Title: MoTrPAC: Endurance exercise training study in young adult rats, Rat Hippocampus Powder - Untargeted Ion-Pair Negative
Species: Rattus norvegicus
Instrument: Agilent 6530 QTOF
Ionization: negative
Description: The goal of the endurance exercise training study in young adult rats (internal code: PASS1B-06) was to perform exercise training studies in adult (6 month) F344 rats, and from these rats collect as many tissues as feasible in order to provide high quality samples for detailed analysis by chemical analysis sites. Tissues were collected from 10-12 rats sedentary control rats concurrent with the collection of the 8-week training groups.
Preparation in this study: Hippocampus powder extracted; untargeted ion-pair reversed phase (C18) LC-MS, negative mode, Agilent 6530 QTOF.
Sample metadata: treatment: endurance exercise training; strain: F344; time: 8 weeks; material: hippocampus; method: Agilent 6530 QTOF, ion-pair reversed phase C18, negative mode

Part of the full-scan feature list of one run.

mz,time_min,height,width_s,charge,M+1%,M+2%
891.279,15.30,1.1e3,12,-,-,-
1161.675,15.30,1.0e3,14,-,-,-
724.390,15.30,9.6e2,9,-,-,-
724.302,15.31,4.1e3,10,1,39,-
540.334,15.31,2.8e3,7,-,-,-
1131.678,15.31,2.8e3,6,1,57,24
227.202,15.31,2.8e3,6,-,-,-
644.315,15.31,2.2e3,7,-,-,-
667.624,15.31,1.6e3,16,-,-,-
970.135,15.31,1.6e3,5,-,-,-
1117.562,15.31,1.5e3,5,-,-,-
888.308,15.31,1.5e3,11,-,-,-
616.284,15.31,1.5e3,6,-,-,-
312.176,15.31,1.4e3,10,-,-,-
605.478,15.31,1.3e3,4,-,-,-
1128.682,15.31,9.8e2,5,-,-,-
809.279,15.33,1.8e3,12,1,45,-
806.500,15.33,1.8e3,7,1,71,45
982.673,15.33,1.3e3,7,1,82,-
820.513,15.33,1.3e3,17,-,-,-
141.017,15.33,1.1e3,10,-,-,-
894.257,15.33,9.6e2,14,-,-,-
800.355,15.33,9.2e2,9,-,-,-
1067.185,15.35,4.2e3,16,-,-,-
1045.666,15.35,4.2e3,7,1,53,18
1152.162,15.35,3.1e3,15,1,56,20
389.309,15.35,2.7e3,23,1,35,-
484.364,15.35,2.5e3,8,1,41,-
1067.646,15.35,2.5e3,6,1,45,-
803.329,15.35,2.0e3,8,-,-,-
742.270,15.35,2.0e3,7,-,-,-
624.315,15.35,1.5e3,8,1,57,-
979.695,15.35,1.5e3,5,1,47,-
487.339,15.35,1.5e3,9,1,52,-
351.220,15.35,1.2e3,4,-,-,-
566.363,15.36,1.8e3,7,-,-,-
321.210,15.36,1.2e3,6,-,-,-
608.355,15.36,9.9e2,12,-,-,-
696.404,15.36,9.7e2,7,-,-,-
1058.604,15.38,2.8e3,5,1,55,-
1052.335,15.38,1.9e3,10,1,42,-
1152.626,15.38,1.8e3,7,1,58,-
1143.580,15.38,1.7e3,5,1,59,-
699.386,15.38,1.0e3,10,1,53,-
648.250,15.40,3.7e3,8,1,23,-
569.339,15.40,2.1e3,11,-,-,-
818.203,15.40,2.0e3,9,-,-,-
421.237,15.40,1.9e3,4,-,-,-
903.181,15.40,1.3e3,6,-,-,-
988.161,15.40,1.2e3,6,-,-,-
680.417,15.40,1.2e3,8,-,-,-
1077.696,15.40,1.0e3,12,-,-,-
594.342,15.40,9.7e2,6,-,-,-
1101.708,15.41,2.4e3,6,1,69,25
733.226,15.41,2.2e3,8,-,-,-
1084.620,15.41,2.1e3,6,1,59,-
750.317,15.41,2.0e3,11,-,-,-
744.370,15.41,1.8e3,10,1,58,-
1160.671,15.41,1.7e3,6,-,-,-
682.382,15.41,1.2e3,5,1,71,-
1071.680,15.41,1.2e3,8,1,69,-
1093.660,15.41,1.1e3,8,-,-,-
715.411,15.41,9.4e2,10,-,-,-
694.364,15.41,9.2e2,7,-,-,-
729.384,15.43,2.9e3,8,1,50,-
747.341,15.43,2.5e3,9,1,41,-
613.288,15.43,2.5e3,6,-,-,-
506.323,15.43,2.2e3,8,-,-,-
774.564,15.43,1.8e3,8,1,49,-
748.550,15.43,1.7e3,7,1,48,-
1169.600,15.43,1.4e3,7,-,-,-
835.296,15.43,1.2e3,13,-,-,-
829.346,15.43,9.8e2,6,-,-,-
1178.179,15.45,2.9e3,13,1,36,26
633.352,15.45,2.8e3,8,1,47,-
630.378,15.45,2.7e3,10,1,37,-
338.196,15.45,1.4e3,8,-,-,-
435.252,15.45,1.4e3,11,-,-,-
698.264,15.45,1.3e3,5,-,-,-
832.316,15.45,1.2e3,10,-,-,-
832.515,15.45,1.0e3,9,-,-,-
494.215,15.46,3.2e3,6,-,-,-
511.305,15.46,3.2e3,7,-,-,-
655.474,15.46,2.9e3,4,1,62,-
933.559,15.46,2.0e3,6,-,-,-
678.397,15.46,1.9e3,11,1,46,-
930.581,15.46,1.7e3,7,1,52,-
821.434,15.46,1.6e3,6,1,57,-
491.239,15.48,3.9e3,5,1,20,-
681.372,15.48,2.0e3,9,-,-,-
497.188,15.48,1.6e3,6,-,-,-
576.217,15.48,1.5e3,4,-,-,-
335.220,15.48,1.5e3,9,-,-,-
930.500,15.48,1.4e3,14,-,-,-
907.543,15.48,1.2e3,5,-,-,-
1018.537,15.48,1.1e3,4,-,-,-
769.277,15.50,3.5e3,6,1,35,-
681.324,15.50,2.6e3,5,-,-,-
253.217,15.50,1.6e3,6,-,-,-
984.146,15.50,1.5e3,6,-,-,-
1094.656,15.50,1.4e3,5,1,48,-
1120.668,15.50,1.3e3,4,-,-,-
854.254,15.51,2.8e3,6,1,43,-
725.325,15.51,2.4e3,8,-,-,-
1024.207,15.51,1.7e3,6,-,-,-
1109.188,15.51,1.6e3,5,-,-,-
518.288,15.51,1.3e3,8,-,-,-
494.328,15.51,1.2e3,12,-,-,-
964.518,15.51,1.1e3,27,-,-,-
578.347,15.51,1.1e3,12,-,-,-
483.301,15.51,1.0e3,4,-,-,-
725.394,15.51,9.4e2,12,-,-,-
939.230,15.53,2.1e3,6,1,44,-
861.170,15.53,1.7e3,8,-,-,-
544.284,15.53,1.5e3,8,-,-,-
738.430,15.53,1.4e3,9,-,-,-
1194.164,15.53,1.2e3,6,-,-,-
579.440,15.53,1.1e3,5,-,-,-
654.365,15.53,1.0e3,8,-,-,-
909.557,15.55,2.8e3,6,1,53,-
606.239,15.55,2.6e3,8,-,-,-
691.216,15.55,2.1e3,7,1,29,-
776.194,15.55,1.7e3,6,-,-,-
925.541,15.55,1.1e3,8,-,-,-
926.542,15.55,1.1e3,7,-,-,-
1031.125,15.55,9.7e2,6,-,-,-
883.541,15.56,2.2e3,6,1,54,-
881.414,15.56,2.0e3,5,1,39,-
793.462,15.56,2.0e3,6,1,50,-
762.505,15.56,1.7e3,5,-,-,-
906.581,15.56,1.7e3,4,1,70,-
946.149,15.56,1.5e3,7,-,-,-
1150.805,15.56,1.5e3,4,-,-,-
707.391,15.56,1.5e3,17,-,-,-
880.567,15.56,1.3e3,5,1,52,-
965.538,15.56,1.1e3,18,-,-,-
537.319,15.56,1.0e3,14,-,-,-
555.192,15.58,3.8e3,8,1,36,-
796.437,15.58,3.8e3,6,1,46,-
799.414,15.58,3.4e3,6,-,-,-
558.261,15.58,3.2e3,5,1,27,-
558.166,15.58,2.7e3,6,-,-,-
1040.655,15.58,2.6e3,5,1,61,-
1037.679,15.58,2.3e3,4,1,72,-
801.214,15.58,1.9e3,5,-,-,-
634.219,15.58,1.9e3,8,-,-,-
640.168,15.58,1.8e3,6,-,-,-
637.194,15.58,1.7e3,8,-,-,-
726.391,15.58,1.6e3,10,1,55,48
538.351,15.58,1.1e3,16,-,-,-
626.341,15.58,1.1e3,8,-,-,-
485.144,15.60,3.9e3,6,1,35,41
609.278,15.60,3.6e3,6,1,32,-
549.242,15.60,3.5e3,8,1,45,-
631.257,15.60,2.8e3,7,-,-,-
971.863,15.60,1.7e3,10,-,-,-
546.285,15.60,1.6e3,4,-,-,-
782.570,15.60,1.5e3,8,-,-,-
471.257,15.60,1.3e3,13,-,-,-
929.506,15.60,1.2e3,21,-,-,-
643.144,15.60,1.2e3,7,-,-,-
886.196,15.60,1.1e3,6,-,-,-
1049.839,15.60,1.0e3,9,1,91,-
872.503,15.60,1.0e3,4,-,-,-
407.258,15.60,9.4e2,4,-,-,-
511.304,15.61,3.6e3,6,1,37,-
873.500,15.61,2.5e3,7,1,60,-
716.236,15.61,1.5e3,9,-,-,-
958.631,15.61,1.1e3,7,-,-,-
882.606,15.61,1.0e3,9,-,-,-
698.388,15.61,1.0e3,9,-,-,-
958.479,15.61,9.2e2,4,-,-,-
390.267,15.63,2.5e3,7,-,-,-
541.327,15.63,1.8e3,11,-,-,-
939.523,15.63,1.4e3,25,-,-,-
714.255,15.63,1.1e3,11,-,-,-
556.355,15.63,1.1e3,8,-,-,-
495.305,15.63,1.0e3,21,-,-,-
1042.603,15.63,1.0e3,9,-,-,-
1142.119,15.65,4.2e3,10,1,40,20
1117.542,15.65,2.7e3,7,1,77,-
626.308,15.65,2.6e3,9,1,36,-
629.281,15.65,2.6e3,9,1,50,-
983.647,15.65,1.7e3,7,1,51,-
609.351,15.65,1.4e3,11,1,60,-
130.944,15.65,1.4e3,15,-,-,-
842.483,15.65,1.3e3,32,-,-,-
870.528,15.65,1.2e3,6,-,-,-
972.867,15.65,1.1e3,12,1,63,-
699.383,15.65,9.6e2,13,-,-,-
576.375,15.65,9.6e2,29,-,-,-
1153.600,15.65,9.5e2,8,-,-,-
736.415,15.65,9.4e2,10,-,-,-
1032.566,15.66,3.8e3,5,1,65,-
571.338,15.66,3.4e3,9,-,-,-
605.455,15.66,3.2e3,4,1,47,-
361.236,15.66,2.3e3,5,-,-,-
572.332,15.66,1.9e3,15,-,-,-
711.284,15.66,1.5e3,8,-,-,-
520.313,15.66,1.0e3,11,-,-,-
